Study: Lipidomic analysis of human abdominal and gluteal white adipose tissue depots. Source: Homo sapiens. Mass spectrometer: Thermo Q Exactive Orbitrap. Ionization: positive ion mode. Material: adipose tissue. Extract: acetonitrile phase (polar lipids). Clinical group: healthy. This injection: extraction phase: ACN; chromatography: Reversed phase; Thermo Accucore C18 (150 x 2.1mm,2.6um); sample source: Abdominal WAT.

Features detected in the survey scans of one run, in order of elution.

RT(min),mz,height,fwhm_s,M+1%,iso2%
15.17,475.3110,5.7e4,244,-,-
15.17,578.3752,5.6e4,19,-,-
15.17,453.1672,4.8e4,65,-,-
15.21,363.2534,5.0e4,67,-,-
15.25,619.5291,1.8e5,13,-,-
15.25,614.5741,8.4e4,13,-,-
15.30,974.7532,1.3e5,11,-,-
15.30,340.3946,5.1e4,54,-,-
15.34,648.6311,1.5e5,14,-,-
15.34,782.5711,6.4e4,38,-,-
15.34,371.1023,6.1e4,24,-,-
15.34,662.5434,6.1e4,22,-,-
15.34,400.1827,5.6e4,49,-,-
15.34,906.7767,5.0e4,35,-,-
15.39,841.7208,7.9e4,22,-,-
15.39,285.2989,6.0e4,92,-,-
15.39,270.2150,5.9e4,132,-,-
15.39,746.5665,5.4e4,94,-,-
15.39,470.3340,4.7e4,14,-,-
15.43,708.6158,2.7e5,16,45,-
15.43,713.5712,1.9e5,16,46,-
15.53,687.5554,3.8e5,14,44,-
15.53,537.5732,1.7e5,14,-,-
15.53,640.8360,5.1e4,57,-,-
15.57,476.3089,4.3e4,22,-,-
15.66,509.5059,4.3e5,14,35,-
15.66,615.9590,5.2e4,22,-,-
15.66,505.3915,5.1e4,54,-,-
15.66,479.1078,4.4e4,22,-,-
15.71,782.5851,5.2e5,14,41,19
15.71,656.5843,2.7e5,22,50,-
15.71,661.5397,1.6e5,19,-,-
15.71,483.3429,6.0e4,89,-,-
15.71,1154.9195,5.4e4,19,-,-
15.76,787.5399,4.7e5,14,49,-
15.76,692.6568,9.2e4,11,-,-
15.76,616.0516,6.6e4,60,-,-
15.76,295.2126,5.9e4,159,-,-
15.76,252.0508,5.2e4,33,-,-
15.80,648.6313,1.6e5,11,-,-
15.80,644.5971,1.5e5,14,-,-
15.80,622.6151,1.4e5,14,-,-
15.80,670.6144,1.3e5,11,-,-
15.80,905.6698,1.2e5,24,74,-
15.80,390.3227,5.6e4,73,-,-
15.80,396.9078,5.4e4,281,-,-
15.84,526.8657,4.5e4,27,-,-
15.89,904.7614,5.6e4,16,-,-
15.94,527.4055,5.6e4,43,-,-
15.94,696.6157,5.5e4,22,-,-
15.94,283.2270,5.4e4,139,-,-
15.94,294.2411,5.0e4,22,-,-
15.94,255.9788,4.7e4,49,-,-
15.98,902.7472,7.9e4,14,-,-
15.98,592.5428,5.6e4,113,-,-
15.98,504.3216,5.2e4,22,-,-
15.98,781.9845,5.0e4,32,-,-
15.98,502.4115,5.0e4,35,-,-
15.98,550.4181,4.7e4,19,-,-
16.12,829.7184,2.5e5,48,54,-
16.12,823.7590,5.4e4,57,-,-
16.12,701.4112,5.3e4,91,-,-
16.12,300.2178,4.6e4,48,-,-
16.16,575.1266,4.6e4,16,-,-
16.16,341.2694,4.4e4,24,-,-
16.21,880.7610,6.2e4,81,-,-
16.21,893.8018,5.8e4,43,-,-
16.25,562.8193,4.2e4,27,-,-
16.30,409.2729,4.6e4,37,-,-
16.30,582.8642,4.4e4,27,-,-
16.34,670.5638,5.7e4,32,-,-
16.34,255.1962,5.1e4,51,-,-
16.34,362.2912,4.9e4,51,-,-
16.43,521.6588,5.3e4,11,-,-
16.43,845.8019,4.5e4,38,-,-
16.47,631.8107,5.4e4,100,-,-
16.52,684.6153,1.8e5,40,38,-
16.52,689.5708,1.2e5,37,44,-
16.52,478.1797,4.3e4,37,-,-
16.56,736.6471,1.9e5,24,47,-
16.56,741.6028,1.8e5,21,41,-
16.56,270.3163,4.6e4,27,-,-
16.61,710.6313,2.3e5,21,56,-
16.61,715.5868,1.6e5,37,59,-
16.61,286.9591,5.3e4,19,-,-
16.61,267.1588,4.7e4,67,-,-
16.61,888.7676,4.4e4,38,-,-
16.65,647.5603,1.6e5,13,-,-
16.65,358.1513,7.3e4,852,-,-
16.65,374.0639,6.0e4,209,-,-
16.65,616.0515,5.8e4,53,125,-
16.65,427.2466,5.4e4,140,-,-
16.65,340.3946,4.9e4,43,-,-
16.65,855.8309,4.9e4,70,-,-
16.65,476.3087,4.8e4,27,-,-
16.69,363.2941,5.6e4,59,-,-
16.74,578.0412,8.3e4,212,-,-
16.74,767.6183,6.3e4,29,-,-
16.74,457.2747,5.2e4,94,-,-
16.74,575.8490,5.2e4,51,-,-
16.78,762.6626,7.8e4,32,-,-
16.78,356.3896,6.4e4,116,-,-
16.78,476.9069,5.2e4,13,-,-
16.78,839.7530,5.1e4,53,-,-
16.87,390.3226,5.6e4,45,-,-
16.87,670.5640,5.1e4,32,-,-
16.87,775.2760,5.0e4,22,-,-
16.92,565.6043,2.0e5,13,-,-
16.92,578.3752,6.2e4,243,-,-
16.92,505.3914,5.0e4,43,-,-
16.92,402.3586,5.0e4,43,-,-
16.92,672.5272,4.9e4,43,-,-
16.96,587.5860,8.7e4,11,-,-
16.96,659.5155,5.4e4,59,-,-
16.96,269.1755,4.6e4,45,-,-
17.01,724.9681,6.2e4,75,85,-
17.05,737.5760,1.9e5,13,-,-
17.05,732.6188,1.6e5,13,-,-
17.05,650.6463,1.1e5,11,-,-
17.05,672.6284,9.6e4,13,-,-
17.05,445.6374,5.2e4,24,-,-
17.10,1055.3009,4.8e5,11,99,60
17.10,1054.2999,4.4e5,11,-,-
17.10,724.6470,7.1e4,35,-,-
17.10,729.6017,4.5e4,11,-,-
17.14,698.6312,6.1e4,35,-,-
17.14,454.8666,4.9e4,88,-,-
17.14,601.4732,4.2e4,30,-,-
17.19,761.2220,4.9e4,126,-,-
17.23,538.5404,5.9e4,19,-,-
17.23,557.4466,5.5e4,35,-,-
17.23,317.8862,4.3e4,32,-,-
17.27,619.3536,5.0e4,35,-,-
17.32,298.2464,5.4e4,137,-,-
17.32,371.8855,5.3e4,83,-,-
17.32,251.1640,5.0e4,88,-,-
17.32,255.1961,4.7e4,16,-,-
17.32,845.8015,4.0e4,22,-,-
17.36,582.8639,5.1e4,51,-,-
17.36,504.3217,4.3e4,27,-,-
17.41,572.8485,5.2e4,45,-,-
17.41,894.8110,4.2e4,13,-,-
17.45,483.3431,5.2e4,61,-,-
17.50,738.6622,2.8e5,27,51,20
17.50,470.3338,4.7e4,54,-,-
17.50,516.3912,4.2e4,13,-,-
17.54,790.6938,2.0e5,35,55,-
17.54,795.6495,1.9e5,32,43,-
17.54,363.1725,4.2e4,32,-,-
17.59,712.6464,2.6e5,24,50,-
17.59,717.6019,2.2e5,21,45,-
17.59,743.6177,2.1e5,30,53,-
17.59,688.5230,5.1e4,75,-,-
17.59,409.2727,5.1e4,56,-,-
17.59,638.3101,4.3e4,22,-,-
17.63,764.6780,3.8e5,24,42,15
17.63,769.6335,2.9e5,27,52,-
17.63,821.6650,1.3e5,24,60,-
17.63,532.8830,6.0e4,35,-,-
17.63,522.3860,5.6e4,165,-,-
17.68,411.1199,8.2e4,825,-,-
17.68,785.6095,5.5e4,11,-,-
17.68,255.9787,5.1e4,72,-,-
17.68,796.7394,4.2e4,32,-,-
17.72,891.7861,6.4e4,64,-,-
17.72,392.2656,5.6e4,66,-,-
17.72,415.1068,5.5e4,59,-,-
17.72,282.2798,5.4e4,21,-,-
17.77,895.7398,6.7e4,27,-,-
17.77,878.7454,6.1e4,161,-,-
17.77,459.3032,5.8e4,211,-,-
17.77,699.7976,4.5e4,13,-,-
17.81,432.3331,6.4e4,263,-,-
17.81,659.5156,5.1e4,29,-,-
17.81,363.2286,5.1e4,29,-,-
17.86,1128.3190,4.8e5,13,94,96
17.86,731.6176,6.7e4,29,-,-
17.86,295.2124,5.9e4,237,-,-
17.86,356.9105,4.4e4,35,-,-
17.90,842.7233,6.8e4,21,-,-
17.90,847.6789,5.8e4,16,-,-
17.94,261.0931,6.1e4,220,-,-
17.94,825.7750,5.2e4,56,-,-
17.99,894.7553,5.7e4,19,-,-
17.99,753.6808,4.9e4,24,-,-
18.03,445.6375,5.4e4,66,-,-
18.03,335.2211,5.0e4,37,-,-
18.03,426.2193,4.7e4,40,-,-
18.03,289.1784,4.5e4,35,-,-
18.03,302.2333,4.0e4,21,-,-
18.08,877.8066,5.3e4,40,-,-
18.08,281.2119,4.9e4,29,-,-
18.08,478.1796,4.7e4,72,-,-
18.08,505.3911,4.6e4,24,-,-
18.12,899.7115,6.0e4,21,-,-
18.17,726.6622,9.1e4,35,-,-
18.17,896.7979,5.4e4,88,-,-
18.21,752.6777,1.1e5,40,-,-
18.21,757.6335,9.7e4,35,-,-
18.21,453.1670,6.2e4,106,-,-
18.21,796.7398,4.9e4,11,-,-
18.21,906.7752,4.6e4,21,-,-
18.25,593.9454,5.3e4,27,-,-
18.25,615.9587,5.1e4,21,-,-
18.25,536.8042,4.5e4,16,-,-
18.30,778.6937,1.3e5,35,59,-
18.30,298.2462,5.0e4,21,-,-
18.34,783.6498,1.1e5,40,53,-
18.39,804.7097,7.1e4,32,-,-
18.43,809.6659,6.7e4,24,-,-
18.43,670.5638,5.1e4,72,-,-
18.43,359.8596,4.5e4,21,-,-
18.48,672.5268,4.6e4,40,-,-
18.52,372.0668,5.3e4,90,-,-
18.52,582.8639,5.1e4,27,-,-
18.52,752.7922,4.9e4,16,-,-
18.52,263.1649,4.8e4,21,-,-
18.52,400.8285,4.7e4,48,-,-
18.56,406.9537,4.6e4,21,-,-
18.61,839.6543,1.1e5,21,69,-
18.61,255.1962,5.0e4,58,-,-
18.65,787.6250,1.1e5,16,-,-
18.65,746.5659,5.7e4,80,-,-
18.65,821.7429,5.1e4,27,-,-
18.65,532.8830,5.0e4,32,-,-
18.65,502.4112,5.0e4,43,-,-
18.70,872.7670,5.3e4,11,-,-
18.70,429.8445,4.7e4,29,-,-
18.74,844.7413,3.9e5,35,57,25
18.74,849.6962,3.2e5,35,61,17
18.74,813.6393,1.1e5,27,-,-
18.74,865.6702,6.5e4,21,-,-
18.74,341.2329,5.7e4,98,-,-
18.74,659.5154,5.1e4,35,-,-
18.74,363.2940,4.8e4,21,-,-
18.74,810.7193,4.7e4,24,-,-
18.74,294.2411,4.4e4,27,-,-
18.79,740.6780,3.8e5,16,50,-
18.79,745.6331,3.1e5,16,47,-
18.79,891.7854,5.7e4,27,-,-
18.79,479.1077,5.5e4,168,-,-
18.83,255.9786,5.8e4,80,-,-
18.83,307.1907,4.8e4,35,-,-
18.83,476.3082,4.4e4,51,-,-
18.88,917.7013,6.8e4,19,-,-
18.88,424.8984,4.9e4,32,-,-
18.92,896.7701,3.7e5,19,55,20
18.92,901.7276,3.0e5,24,67,-
18.92,488.9570,4.5e4,43,-,-
18.92,527.4059,4.4e4,16,-,-
19.01,759.6487,1.4e5,37,61,-
19.01,648.4636,6.8e4,37,-,-
19.01,878.7462,6.3e4,85,-,-
19.01,688.5227,4.7e4,21,-,-
19.05,875.7122,2.4e5,37,60,-
19.05,493.1233,1.2e5,916,-,-
19.05,755.6965,8.0e4,37,-,-
19.05,406.9537,4.9e4,27,-,-
19.10,870.7576,2.9e5,40,59,-
19.10,400.8284,5.2e4,43,-,-
19.10,333.3353,5.0e4,32,-,-
19.10,565.8200,4.4e4,16,-,-
19.10,761.2216,4.2e4,21,-,-
19.14,880.7616,6.8e4,149,-,-
19.14,575.1267,5.2e4,163,-,-
19.14,251.1643,4.7e4,27,-,-
19.19,1142.3711,3.2e5,13,111,108
19.19,328.2570,4.7e4,19,-,-
19.23,659.4832,4.8e4,19,-,-
19.23,476.3306,4.8e4,13,-,-
19.27,270.3161,4.8e4,58,-,-
19.27,325.2012,4.8e4,27,-,-
19.27,432.9195,4.6e4,21,-,-
19.27,426.2191,4.3e4,19,-,-
19.32,754.6933,1.7e5,40,-,-
19.32,832.7406,1.1e5,51,61,-
19.32,457.2756,5.4e4,106,-,-
19.36,785.6646,2.5e5,37,52,-
19.36,837.6953,9.2e4,45,60,-
19.36,582.8639,5.3e4,24,-,-
19.36,894.8103,5.1e4,37,-,-
19.36,448.3516,4.8e4,45,-,-
19.36,481.2853,4.4e4,32,-,-
19.41,780.7091,2.6e5,43,51,-
19.41,818.7820,4.4e4,19,-,-
19.45,806.7250,2.6e5,40,56,-
19.45,811.6809,2.1e5,43,57,-
19.45,307.1906,5.2e4,19,-,-
19.45,659.5160,4.5e4,19,-,-
19.50,637.4693,5.9e4,32,-,-
19.50,672.5266,5.6e4,29,-,-
19.50,858.7570,5.2e4,24,-,-
19.54,927.7433,1.2e5,16,51,-
19.54,896.7659,9.8e4,16,-,-
19.54,922.7889,9.4e4,16,-,-
19.54,421.8896,4.8e4,45,-,-
19.58,532.8830,5.6e4,146,-,-
19.58,688.5225,5.1e4,16,-,-
19.63,841.6689,2.4e5,32,52,-
19.63,924.7886,7.5e4,27,-,-
19.63,476.3305,7.0e4,19,-,-
19.63,862.7512,6.8e4,200,-,-
19.67,426.8427,5.3e4,64,-,-
19.72,867.6848,4.2e5,16,47,20
19.72,815.6542,2.1e5,21,49,-
19.72,683.6020,1.6e5,19,54,-
19.72,728.6602,1.3e5,11,-,-
19.72,721.5545,1.2e5,11,-,-
19.72,282.2797,5.2e4,29,-,-
19.76,919.7162,2.7e5,16,60,-
19.76,875.7854,1.3e5,29,-,-
19.76,926.8195,8.5e4,13,-,-
19.76,306.2432,6.1e4,154,-,-
19.76,593.4431,6.1e4,64,-,-
19.76,298.2463,5.9e4,64,-,-
19.76,531.4092,5.7e4,40,-,-
19.76,575.1264,5.1e4,45,-,-
19.76,337.2165,5.0e4,32,-,-
19.81,271.1896,5.5e4,136,-,-
19.81,358.8545,5.5e4,56,-,-
19.81,532.4402,5.1e4,19,-,-
19.85,385.1791,1.1e5,953,-,-
19.85,786.6031,5.5e4,32,-,-
19.85,414.1839,5.4e4,48,-,-
19.85,255.9785,4.9e4,21,-,-
19.89,893.7005,3.0e5,32,66,-
19.89,417.3021,5.6e4,43,-,-
19.89,325.2377,4.8e4,35,-,-
19.89,752.7920,4.6e4,27,-,-
19.94,553.4609,6.6e4,64,-,-
19.94,687.2030,5.8e4,59,-,-
19.94,478.1795,5.5e4,19,-,-
19.94,307.1906,5.1e4,16,-,-
19.94,502.4114,4.3e4,11,-,-
19.98,507.1392,8.2e4,815,-,-
19.98,541.4518,6.1e4,286,-,-
19.98,488.9567,5.9e4,56,-,-
19.98,964.7851,5.7e4,32,-,-
19.98,269.1754,5.1e4,29,-,-
19.98,613.5607,4.3e4,21,-,-
20.07,922.7879,1.6e5,11,-,-
20.07,927.7436,1.6e5,13,-,-
20.07,270.2149,5.8e4,346,-,-
20.16,886.7896,9.4e4,13,-,-
20.16,319.2251,4.9e4,13,-,-
20.16,363.1723,4.4e4,32,-,-
20.20,514.8768,8.9e4,822,-,-
20.20,294.2410,5.8e4,32,-,-
20.20,448.3516,5.6e4,37,-,-
20.20,479.1075,5.3e4,77,-,-
20.20,264.9290,4.9e4,24,-,-
20.20,371.8852,4.7e4,13,-,-
20.25,402.8254,5.0e4,35,-,-
20.29,737.5561,4.8e5,13,43,-
20.29,808.7402,4.4e5,45,60,-
20.29,813.6957,3.9e5,40,61,-
20.29,860.7719,2.7e5,19,56,-
20.29,732.6008,2.3e5,13,42,-
20.29,865.7269,2.0e5,19,61,-
20.29,261.0929,5.4e4,48,-,-
20.29,453.1670,5.1e4,21,-,-
20.38,829.6698,5.7e4,21,-,-
20.38,786.6022,5.7e4,45,-,-
20.38,421.8894,5.7e4,48,-,-
20.38,502.4113,5.6e4,64,-,-
20.38,359.2053,5.4e4,16,-,-
20.38,270.3161,5.1e4,32,-,-
20.38,258.1364,5.0e4,35,-,-
20.43,834.7562,3.4e5,40,53,-
20.43,839.7120,3.0e5,37,52,-
20.43,924.8042,1.9e5,19,56,-
20.43,929.7587,1.7e5,19,63,-
20.43,255.9785,4.8e4,37,-,-
20.47,481.2853,5.0e4,27,-,-
20.51,782.7247,3.6e5,16,49,-
20.51,787.6797,3.0e5,40,58,-
20.56,845.8013,5.5e4,72,-,-
20.60,446.8889,1.1e5,858,-,-
20.60,372.0667,4.8e4,74,-,-
20.65,417.3017,6.3e4,11,-,-
20.65,300.2175,5.5e4,125,-,-
20.69,928.8340,2.4e5,13,68,-
20.69,372.1668,6.1e4,37,-,-
20.69,709.5171,5.9e4,19,-,-
20.69,516.3915,5.9e4,226,-,-
20.69,356.3893,5.8e4,88,-,-
20.74,448.3518,4.6e4,19,-,-
20.78,926.8168,1.2e5,27,65,-
20.78,879.8158,6.6e4,19,-,-
20.78,337.2164,6.2e4,37,-,-
20.78,294.2410,5.2e4,43,-,-
20.78,261.0774,5.1e4,16,-,-
20.78,460.2933,4.8e4,35,-,-
20.83,903.8181,3.5e5,21,30,-
20.83,931.7737,9.9e4,19,-,-
20.83,947.7297,9.2e4,11,-,-
20.83,531.4093,5.9e4,106,-,-
20.83,619.3533,5.5e4,152,-,-
20.87,843.6848,4.3e5,16,53,-
20.87,769.5279,2.6e5,16,46,-
